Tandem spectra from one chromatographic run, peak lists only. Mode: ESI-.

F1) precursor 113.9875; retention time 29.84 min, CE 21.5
57.0329=4% 59.0486=2% 68.9942=100% 69.9976=86% 97.9299=4%
113.9875=19%

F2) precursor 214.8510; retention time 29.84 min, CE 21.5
120.9207=4% 182.8593=100% 214.8495=18%

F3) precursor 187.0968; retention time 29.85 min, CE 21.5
70.0677=29% 92.9615=3% 99.9240=4% 115.9185=3% 125.0959=47%
125.9361=2% 142.8969=10% 143.8978=14% 158.8922=17% 159.8924=24%
169.0868=3% 187.0968=100%

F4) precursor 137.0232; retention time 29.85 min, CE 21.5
52.9926=19% 93.0331=84% 93.0442=71% 137.0230=100%

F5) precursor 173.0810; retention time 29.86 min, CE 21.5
70.8895=38% 76.9572=14% 78.9529=13% 111.0803=64% 112.9839=19%
129.0907=6% 129.8777=18% 173.0808=100%

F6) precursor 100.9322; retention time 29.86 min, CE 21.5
61.9194=2% 65.9863=2% 100.9321=100%

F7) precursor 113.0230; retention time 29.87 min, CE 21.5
68.9942=100%

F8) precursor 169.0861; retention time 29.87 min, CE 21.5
52.9797=4% 71.0487=8% 125.0591=11% 125.0959=100% 134.8633=6%
134.8931=6% 144.9470=4% 169.0858=41%

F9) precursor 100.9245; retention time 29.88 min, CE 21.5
99.9242=32% 100.9245=52% 100.9321=100% 100.9446=53%

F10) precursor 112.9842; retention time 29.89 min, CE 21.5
59.0487=2% 68.9942=100% 112.9842=10%

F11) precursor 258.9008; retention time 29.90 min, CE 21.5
164.8881=43% 200.8582=100% 226.8081=7%

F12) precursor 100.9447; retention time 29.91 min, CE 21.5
99.9243=30% 100.9245=51% 100.9322=100% 100.9446=50%

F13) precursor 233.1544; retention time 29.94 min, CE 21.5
83.0487=2% 112.9843=10% 137.0032=3% 138.9987=23% 157.8850=2%
159.8925=2% 178.9381=2% 188.9420=7% 198.1543=2% 200.9393=6%
201.8786=4% 201.9400=5% 233.1544=100%

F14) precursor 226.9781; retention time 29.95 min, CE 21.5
68.9942=7% 112.9842=100%

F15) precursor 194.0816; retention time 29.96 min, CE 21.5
68.9941=2% 90.9218=2% 91.9299=26% 92.9273=6% 93.9455=5%
99.0412=3% 101.0367=12% 103.9298=7% 105.9454=4% 112.9841=26%
119.9243=2% 147.9201=23% 148.8588=4% 148.9171=2% 149.9356=14%
158.8457=4% 158.8841=3% 161.8882=19% 162.8879=11% 177.8591=8%
178.8570=7% 194.0815=100%

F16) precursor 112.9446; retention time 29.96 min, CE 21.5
68.9942=100%

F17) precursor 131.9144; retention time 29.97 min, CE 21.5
91.0030=3% 99.9244=13% 100.9323=7% 115.9194=100%

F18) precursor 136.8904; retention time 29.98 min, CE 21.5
93.0330=8% 93.0443=4% 136.8905=100%

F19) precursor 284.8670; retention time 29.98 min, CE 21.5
112.9844=10% 158.8893=9% 252.8769=100% 284.8667=4%

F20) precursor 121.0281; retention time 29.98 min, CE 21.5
57.1226=2% 60.8002=2% 70.2327=10% 70.2370=7% 71.6345=2%
75.9369=2% 76.4344=2% 80.1069=2% 114.2691=2% 121.0281=100%

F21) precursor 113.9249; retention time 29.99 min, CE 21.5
52.9099=2% 57.0331=4% 59.0487=4% 68.9942=99% 69.9976=100%
97.9300=4% 102.9058=3% 113.9248=40%

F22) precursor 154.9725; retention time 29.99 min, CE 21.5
58.9900=13% 60.9856=27% 68.9942=18% 101.0371=2% 111.0797=4%
112.9842=100% 154.9724=2%

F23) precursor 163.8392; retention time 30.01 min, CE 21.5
52.9880=3% 151.0202=3% 163.8392=100%

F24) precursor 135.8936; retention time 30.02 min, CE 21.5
53.7942=4% 68.7740=4% 70.1129=33% 75.3185=4% 87.6459=4%
93.0333=4% 97.2655=4% 106.3003=4% 133.8307=4% 135.8934=100%

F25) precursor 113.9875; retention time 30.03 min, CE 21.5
59.0487=5% 68.9942=100% 69.9976=93% 87.0611=2% 97.9298=6%
102.1149=2% 113.9875=21%

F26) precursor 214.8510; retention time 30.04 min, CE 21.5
120.9207=4% 182.8593=100% 214.8484=18%

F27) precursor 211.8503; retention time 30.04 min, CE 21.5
118.9228=9% 179.8583=100% 180.8582=44% 211.8482=13%

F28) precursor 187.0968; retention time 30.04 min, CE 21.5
59.0123=5% 99.9243=4% 110.9187=3% 120.1180=3% 125.0959=46%
142.8970=11% 143.8976=12% 158.8915=15% 159.8928=21% 187.0968=100%

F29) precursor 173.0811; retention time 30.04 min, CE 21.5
59.0122=9% 76.9575=8% 111.0802=62% 112.9841=12% 121.9941=5%
129.8783=11% 173.0810=100%

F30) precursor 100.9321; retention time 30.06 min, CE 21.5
68.9471=2% 100.9321=100%

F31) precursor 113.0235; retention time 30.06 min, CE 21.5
68.9942=100%

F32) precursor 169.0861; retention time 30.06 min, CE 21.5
55.0175=5% 71.0488=10% 83.1078=4% 108.9256=4% 117.9419=3%
120.8796=4% 125.0600=4% 125.0959=100% 134.8643=11% 134.8938=8%
169.0861=35%

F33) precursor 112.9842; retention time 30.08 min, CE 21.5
59.0486=2% 68.9942=100% 112.9842=9%

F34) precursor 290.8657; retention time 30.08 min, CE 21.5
112.9844=2% 164.8880=9% 258.8756=100% 290.8651=4%

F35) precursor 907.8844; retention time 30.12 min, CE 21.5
100.8795=6% 285.1429=1% 308.8154=1% 357.4335=1% 582.5688=1%
863.8983=2% 907.8857=100%

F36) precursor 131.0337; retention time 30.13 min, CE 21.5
62.8865=17% 67.0408=16% 72.0636=16% 85.0644=37% 87.0436=76%
99.9244=52% 111.0882=18% 111.8507=18% 113.9246=100% 129.1045=17%

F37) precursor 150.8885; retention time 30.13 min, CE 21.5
63.9896=4% 73.9037=4% 77.9041=3% 80.9256=4% 92.9267=4%
93.0327=5% 107.0488=7% 118.8984=100% 150.8885=30%

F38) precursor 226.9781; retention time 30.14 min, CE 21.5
68.9942=8% 112.9842=100%

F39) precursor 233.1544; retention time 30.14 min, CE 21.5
71.0654=1% 83.0487=3% 112.9842=6% 137.0032=2% 138.9987=27%
159.8932=2% 188.9420=5% 192.8152=2% 200.9393=4% 201.8791=3%
201.9401=4% 215.8353=2% 220.8091=2% 233.1543=100%

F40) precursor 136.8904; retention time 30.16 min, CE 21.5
60.9406=1% 88.8902=1% 93.0329=5% 93.0442=3% 136.8905=100%

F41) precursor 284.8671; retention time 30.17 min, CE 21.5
112.9842=13% 158.8896=9% 252.8770=100% 284.8665=4%

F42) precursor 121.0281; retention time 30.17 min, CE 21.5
70.5620=10% 70.5662=4% 78.9552=2% 121.0282=100%

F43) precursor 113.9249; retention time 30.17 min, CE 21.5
55.9660=2% 57.0332=3% 59.0489=6% 68.9942=100% 69.9976=99%
97.9298=6% 113.9248=49%

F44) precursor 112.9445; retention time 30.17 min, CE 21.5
59.0487=2% 68.9942=100%

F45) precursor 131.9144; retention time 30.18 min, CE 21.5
99.9242=10% 100.9322=8% 115.9193=100% 116.9282=3%

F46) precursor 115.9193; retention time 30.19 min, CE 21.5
97.9296=1% 99.9243=13% 115.9193=100%

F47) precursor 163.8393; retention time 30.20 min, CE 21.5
119.0489=4% 120.0438=6% 135.1537=3% 159.9348=4% 163.8392=100%

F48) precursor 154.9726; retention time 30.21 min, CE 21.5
58.9899=11% 60.9856=25% 68.9942=16% 111.0435=2% 111.0797=2%
112.9842=100% 154.9732=2%

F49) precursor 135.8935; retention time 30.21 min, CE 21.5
83.0591=3% 112.9950=4% 113.0031=3% 135.8935=100%

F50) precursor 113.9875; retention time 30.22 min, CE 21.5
59.0488=3% 68.9942=100% 69.9976=87% 97.9298=3% 103.9359=2%
113.9876=23%

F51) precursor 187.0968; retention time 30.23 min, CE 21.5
75.0144=3% 99.9244=6% 115.9188=5% 125.0958=49% 128.1499=3%
142.8971=8% 143.8977=14% 158.8919=15% 159.8923=16% 187.0969=100%

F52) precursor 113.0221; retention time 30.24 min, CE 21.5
68.9942=100%

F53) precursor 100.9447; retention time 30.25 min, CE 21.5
54.9644=3% 100.9445=100%

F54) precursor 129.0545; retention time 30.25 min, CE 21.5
64.1984=25% 70.8555=45% 70.8598=100% 85.0279=60% 104.9903=28%

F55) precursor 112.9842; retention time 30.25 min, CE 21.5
68.9942=100% 70.5418=2% 112.9842=10%

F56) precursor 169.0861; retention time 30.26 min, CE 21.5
71.0487=7% 88.9624=5% 111.0286=4% 120.1044=4% 125.0958=100%
134.8643=14% 134.8936=6% 169.0860=29%

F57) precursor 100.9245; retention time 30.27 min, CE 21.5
54.9420=3% 100.9245=100%

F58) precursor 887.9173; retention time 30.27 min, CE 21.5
99.9048=4% 332.1023=4% 357.7998=4% 451.4523=41% 512.0807=5%
592.0292=5% 652.9389=4% 683.0901=4% 887.9180=100%

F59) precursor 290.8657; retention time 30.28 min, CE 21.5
164.8882=9% 258.8757=100% 290.8665=4%

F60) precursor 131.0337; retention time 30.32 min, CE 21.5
59.0124=21% 85.0644=41% 87.0437=89% 96.9336=20% 99.9246=45%
113.9249=100% 127.9695=22% 131.0338=51%

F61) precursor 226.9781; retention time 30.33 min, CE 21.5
68.9942=7% 112.9842=100%

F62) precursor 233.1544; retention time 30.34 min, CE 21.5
83.0487=2% 112.9841=12% 138.9988=28% 158.8840=2% 159.8930=2%
188.9412=6% 200.9402=8% 201.8781=3% 201.9402=7% 233.1543=100%

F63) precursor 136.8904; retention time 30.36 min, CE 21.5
51.9643=1% 75.8847=1% 93.0330=5% 93.0443=5% 136.8905=100%

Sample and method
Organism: Solanum lycopersicum
Mass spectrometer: Thermo Q Exactive Plus Orbitrap
Sample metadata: extract: isopropanol/chloroform/methanol lipid extraction; method: C30 reversed phase, negative mode; strain: Moneymaker; treatment: hypoxia (48 h waterlogging); material: roots; chromatography: Reversed phase; Thermo Accucore C30 (150 x 2.1mm,2.6um)
Title: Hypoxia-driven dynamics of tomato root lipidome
